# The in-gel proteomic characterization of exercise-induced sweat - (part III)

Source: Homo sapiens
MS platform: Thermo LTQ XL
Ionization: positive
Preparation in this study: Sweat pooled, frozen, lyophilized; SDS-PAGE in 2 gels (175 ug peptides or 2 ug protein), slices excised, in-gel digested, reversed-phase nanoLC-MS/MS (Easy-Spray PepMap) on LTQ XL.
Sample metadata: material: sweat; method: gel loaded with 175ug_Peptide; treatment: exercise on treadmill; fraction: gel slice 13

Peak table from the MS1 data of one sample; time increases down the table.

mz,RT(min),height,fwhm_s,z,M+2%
896.017,23.63,2.4e4,129,-,-
427.007,23.63,2.3e4,182,-,-
710.135,23.63,2.2e4,86,-,-
460.018,23.63,2.0e4,173,-,-
489.000,23.63,1.7e4,182,-,-
369.061,23.63,1.7e4,104,-,-
421.087,23.63,1.6e4,130,-,-
688.152,23.63,1.5e4,52,-,-
488.009,23.63,1.4e4,112,-,-
444.044,23.77,9.8e5,164,-,-
459.006,23.77,3.6e5,173,-,-
462.085,23.77,2.3e5,121,1,19
473.970,23.77,2.2e5,147,-,-
494.982,23.77,1.5e5,138,-,-
895.030,23.77,5.6e4,104,-,-
496.960,23.77,5.2e4,217,-,-
1283.146,23.77,5.1e4,95,1,32
516.005,23.77,4.8e4,129,-,-
502.996,23.77,4.2e4,129,-,-
604.092,23.77,3.8e4,130,-,-
626.918,23.77,3.2e4,208,-,-
947.942,23.77,3.1e4,95,-,-
594.981,23.77,2.6e4,181,-,-
925.015,23.77,2.3e4,104,-,-
977.025,23.77,2.2e4,130,-,-
972.993,23.77,1.8e4,147,-,-
531.929,23.77,1.8e4,164,-,-
905.010,23.77,1.8e4,121,-,-
475.975,23.77,1.7e4,77,-,-
550.899,23.77,1.6e4,147,-,-
724.939,23.77,1.6e4,225,-,-
1351.060,23.77,1.6e4,78,-,-
1073.561,23.77,1.6e4,52,-,-
904.019,23.77,1.6e4,130,-,-
523.997,23.77,1.5e4,112,-,-
558.969,23.77,1.5e4,155,-,-
857.107,23.77,1.5e4,112,-,-
445.017,23.91,4.2e5,155,1,20
841.111,23.91,4.1e5,104,1,30
858.138,23.91,2.1e5,112,-,-
443.027,23.91,7.8e4,164,-,-
860.133,23.91,7.1e4,121,1,23
469.976,23.91,6.1e4,156,-,-
461.002,23.91,5.9e4,173,1,18
556.973,23.91,5.6e4,164,-,-
435.075,23.91,5.5e4,138,-,-
464.976,23.91,5.4e4,155,-,-
467.019,23.91,5.0e4,147,-,-
425.051,23.91,4.7e4,121,1,-
791.128,23.91,3.6e4,87,1,-
429.944,23.91,3.0e4,164,-,-
421.075,23.91,2.9e4,52,-,-
937.986,23.91,2.8e4,86,-,-
1335.088,23.91,2.3e4,86,1,71
557.021,23.91,2.3e4,52,-,-
882.138,23.91,1.9e4,95,-,-
899.057,23.91,1.8e4,60,-,-
444.075,23.91,1.7e4,147,-,-
482.972,23.91,1.6e4,138,-,-
1051.010,23.91,1.6e4,129,-,-
630.957,23.91,1.6e4,173,-,-
889.029,23.91,1.5e4,138,-,-
1331.193,23.91,1.5e4,95,-,-
920.985,23.91,1.5e4,95,-,-
421.059,24.05,4.6e6,129,1,18
445.037,24.05,1.4e6,173,1,5
474.978,24.05,6.7e5,164,1,15
1158.612,24.05,3.8e5,34,-,-
943.521,24.05,1.6e5,34,1,-
438.086,24.05,1.1e5,121,1,16
383.008,24.05,9.3e4,190,-,-
1278.190,24.05,7.5e4,104,1,56
502.970,24.05,7.4e4,190,-,-
717.426,24.05,7.1e4,26,-,-
604.341,24.05,6.0e4,26,-,-
1160.618,24.05,5.6e4,34,-,-
907.058,24.05,5.1e4,130,1,-
518.943,24.05,4.1e4,173,-,-
909.034,24.05,4.0e4,112,1,39
485.982,24.05,3.8e4,129,-,-
867.065,24.05,3.5e4,121,1,-
574.995,24.05,3.3e4,121,-,-
543.325,24.05,2.4e4,69,-,-
847.472,24.05,2.3e4,26,-,-
906.035,24.05,2.3e4,86,-,-
473.090,24.05,2.3e4,112,-,-
545.109,24.05,2.2e4,130,-,-
897.025,24.05,2.1e4,69,-,-
582.110,24.05,2.1e4,130,-,-
917.980,24.05,2.1e4,112,-,-
934.999,24.05,1.9e4,95,-,-
1000.012,24.05,1.8e4,112,-,-
439.050,24.05,1.8e4,104,-,-
504.966,24.05,1.7e4,156,-,-
443.041,24.20,8.1e6,173,-,-
863.093,24.20,7.6e5,104,1,27
459.015,24.20,1.8e5,156,-,-
572.999,24.20,1.6e5,138,-,-
885.076,24.20,1.6e5,112,1,33
726.096,24.20,1.3e5,103,1,20
915.035,24.20,1.2e5,112,1,80
457.056,24.20,1.1e5,155,1,18
500.999,24.20,7.9e4,164,1,-
509.947,24.20,7.0e4,138,-,-
496.979,24.20,6.8e4,121,1,-
931.007,24.20,6.8e4,104,1,70
921.052,24.20,5.1e4,121,1,69
510.955,24.20,5.0e4,112,-,-
461.011,24.20,4.1e4,164,-,-
445.049,24.20,3.7e4,60,-,-
484.974,24.20,3.7e4,112,-,-
938.995,24.20,3.7e4,112,-,-
904.120,24.20,3.5e4,103,-,-
867.082,24.20,3.4e4,78,-,-
472.983,24.20,3.3e4,155,-,-
590.102,24.20,3.2e4,112,-,-
845.102,24.20,2.5e4,60,-,-
958.946,24.20,2.3e4,112,-,-
460.040,24.20,2.3e4,138,-,-
468.995,24.20,2.2e4,156,-,-
721.141,24.20,2.2e4,104,-,-
512.951,24.20,2.1e4,138,-,-
1305.129,24.20,2.0e4,104,-,-
579.016,24.20,2.0e4,86,-,-
933.135,24.20,2.0e4,51,-,-
467.972,24.20,1.9e4,155,-,-
495.986,24.20,1.8e4,147,-,-
983.043,24.20,1.6e4,121,-,-
988.967,24.20,1.5e4,95,-,-
465.023,24.34,3.0e5,147,1,-
894.023,24.34,7.3e4,104,-,-
404.033,24.34,6.7e4,129,-,-
567.117,24.34,6.6e4,104,1,21
993.051,24.34,4.5e4,112,1,43
511.943,24.34,3.2e4,138,-,-
929.999,24.34,3.0e4,95,-,-
916.005,24.34,2.6e4,121,-,-
478.975,24.34,2.4e4,103,-,-
443.062,24.34,2.3e4,103,-,-
534.933,24.34,2.0e4,173,-,-
517.934,24.34,1.7e4,208,-,-
538.084,24.34,1.6e4,103,-,-
781.992,24.34,1.6e4,103,-,-
552.941,24.34,1.5e4,138,-,-
999.008,24.34,1.5e4,130,-,-
974.990,24.34,1.5e4,130,-,-
403.049,24.48,6.6e4,138,-,-
859.141,24.48,5.8e4,112,-,-
724.117,24.48,5.4e4,112,1,-
421.072,24.48,4.3e4,112,-,-
844.110,24.48,3.5e4,95,-,-
475.966,24.48,3.1e4,147,-,-
702.135,24.48,3.0e4,86,-,-
473.981,24.48,2.6e4,129,-,-
1281.190,24.48,2.1e4,95,-,-
786.026,24.48,1.9e4,121,-,-
772.036,24.48,1.9e4,138,-,-
384.012,24.48,1.5e4,173,-,-
885.186,24.48,1.5e4,69,-,-
487.005,24.63,1.0e5,190,-,-
522.001,24.63,6.7e4,138,1,-
704.114,24.63,4.6e4,103,1,28
460.010,24.63,3.9e4,173,-,-
560.066,24.63,3.8e4,121,-,-
1006.134,24.63,3.6e4,78,1,-
516.964,24.63,3.3e4,199,-,-
766.019,24.63,2.1e4,103,-,-
940.988,24.63,1.6e4,77,-,-
657.976,24.63,1.5e4,199,-,-
728.073,24.63,1.5e4,130,-,-
589.099,24.77,1.7e5,113,-,-
421.045,24.77,3.1e4,86,-,-
591.095,24.77,2.6e4,121,-,-
423.067,24.77,1.8e4,52,-,-
880.043,24.77,1.8e4,112,-,-
1204.589,24.92,1.0e5,35,1,23
680.090,24.92,4.0e4,78,1,25
658.108,24.92,1.7e4,52,-,-
773.118,24.92,1.6e4,61,-,-
794.973,24.92,1.6e4,139,-,-
748.079,25.06,1.8e4,130,-,-
842.510,25.20,7.4e6,43,1,10
472.288,25.20,6.3e5,52,1,-
672.404,25.20,4.9e5,61,1,6
864.492,25.20,4.1e5,43,1,10
571.356,25.20,3.0e5,52,1,-
886.474,25.20,1.2e5,43,1,-
866.468,25.20,1.1e5,35,1,-
385.256,25.20,9.5e4,70,1,-
880.456,25.20,6.8e4,35,1,-
836.431,25.20,6.5e4,52,1,-
896.429,25.20,6.4e4,35,1,-
895.421,25.20,5.9e4,43,-,-
368.230,25.20,5.5e4,79,-,-
444.036,25.20,4.4e4,103,-,-
1262.563,25.20,4.3e4,26,-,-
440.732,25.20,3.6e4,35,-,-
932.406,25.20,3.0e4,35,-,-
852.403,25.20,2.5e4,35,-,-
916.434,25.20,2.4e4,26,-,-
